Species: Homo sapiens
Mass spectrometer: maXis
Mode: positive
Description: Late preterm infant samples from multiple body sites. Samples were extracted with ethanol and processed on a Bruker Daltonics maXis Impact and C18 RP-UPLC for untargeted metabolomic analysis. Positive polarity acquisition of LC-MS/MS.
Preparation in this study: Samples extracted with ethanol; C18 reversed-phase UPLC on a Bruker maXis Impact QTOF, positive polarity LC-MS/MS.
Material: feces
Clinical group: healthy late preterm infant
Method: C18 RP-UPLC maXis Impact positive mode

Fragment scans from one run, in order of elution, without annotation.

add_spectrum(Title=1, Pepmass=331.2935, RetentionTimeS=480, msms=[(149.063, 100), (105.037, 23), (95.087, 17), (150.069, 12), (131.087, 9), (133.105, 8), (329.255, 8), (109.105, 8), (107.089, 7), (159.122, 7), (147.120, 7), (123.120, 7), (117.073, 7), (173.140, 6), (81.070, 6), (145.105, 6), (175.155, 6), (91.057, 6), (105.072, 5)])

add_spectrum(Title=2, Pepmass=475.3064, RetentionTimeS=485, msms=[(307.116, 100), (363.180, 96), (251.053, 84), (364.183, 24), (308.120, 19), (252.056, 11), (419.243, 9)])

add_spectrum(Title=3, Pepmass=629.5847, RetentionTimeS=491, msms=[(297.286, 100), (265.259, 47), (247.248, 33), (298.290, 23), (266.263, 11), (149.137, 6), (248.251, 6), (135.119, 6), (163.152, 4), (139.115, 4)])

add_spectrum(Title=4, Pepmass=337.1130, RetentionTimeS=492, msms=[(337.113, 100), (174.997, 7), (335.189, 7), (161.014, 7), (189.009, 6), (335.345, 5), (191.008, 4), (131.003, 4), (169.020, 4), (171.008, 4), (203.024, 4), (319.204, 4), (215.029, 3), (143.006, 3)])

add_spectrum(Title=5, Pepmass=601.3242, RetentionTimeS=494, msms=[(601.324, 100), (315.105, 38), (527.249, 16), (545.260, 15), (259.041, 14), (179.072, 13), (499.254, 11), (471.186, 10), (316.108, 5), (501.269, 4), (528.253, 4), (546.265, 4), (443.191, 4), (500.256, 3), (177.034, 3), (472.190, 2), (427.197, 2)])

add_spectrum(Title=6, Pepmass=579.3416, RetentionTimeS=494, msms=[(263.002, 100), (180.994, 46), (235.006, 34), (244.991, 18), (319.065, 13), (237.058, 10), (264.005, 9), (199.005, 9), (219.011, 9), (216.995, 7), (449.204, 7), (162.984, 7), (152.998, 6), (393.139, 5), (291.070, 5), (375.130, 5), (281.013, 4)])

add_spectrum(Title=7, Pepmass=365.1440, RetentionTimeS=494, msms=[(365.144, 100), (337.215, 13), (243.103, 5), (149.026, 5), (109.105, 5), (338.217, 4)])

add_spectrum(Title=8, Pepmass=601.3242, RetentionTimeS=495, msms=[(601.324, 100), (315.104, 39), (527.250, 16), (545.260, 16), (259.041, 16), (179.073, 14), (499.254, 11), (471.186, 10), (316.108, 5), (501.269, 5), (546.264, 4), (528.253, 4), (443.191, 4), (177.033, 3), (500.259, 3), (472.190, 2), (445.205, 2), (427.196, 2)])

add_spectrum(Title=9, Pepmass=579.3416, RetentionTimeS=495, msms=[(263.002, 100), (180.994, 47), (235.006, 32), (244.991, 19), (319.066, 13), (199.006, 9), (237.058, 9), (219.011, 8), (264.005, 8), (162.983, 8), (216.996, 7), (449.204, 7), (152.998, 6), (375.130, 5), (393.141, 5)])

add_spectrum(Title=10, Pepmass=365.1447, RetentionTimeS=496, msms=[(365.143, 100), (337.212, 15), (133.103, 5)])

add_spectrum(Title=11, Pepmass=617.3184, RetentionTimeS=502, msms=[(617.319, 100), (540.017, 46), (315.104, 35), (269.142, 27), (477.998, 20), (558.028, 15), (476.002, 13), (455.998, 13), (259.040, 13), (179.072, 12), (561.256, 11), (615.444, 11), (389.178, 11), (393.980, 10), (275.035, 9), (413.985, 7), (331.096, 7), (415.985, 6), (177.033, 6), (487.183, 6), (270.145, 6), (333.112, 6), (167.073, 5), (515.245, 5), (543.243, 5), (317.180, 5), (331.958, 5), (457.993, 5)])

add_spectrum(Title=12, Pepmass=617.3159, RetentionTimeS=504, msms=[(617.317, 100), (540.015, 85), (477.997, 29), (315.103, 27), (558.028, 25), (269.141, 20), (476.001, 18), (615.438, 16), (393.977, 14), (455.997, 13), (389.177, 13), (259.040, 11), (561.257, 11), (179.072, 10), (413.983, 8), (415.980, 7), (331.963, 7), (543.242, 7), (333.115, 7), (275.035, 6), (331.101, 6), (317.179, 5), (316.109, 5), (613.929, 5), (167.073, 5), (457.986, 5), (487.181, 4), (329.966, 4)])
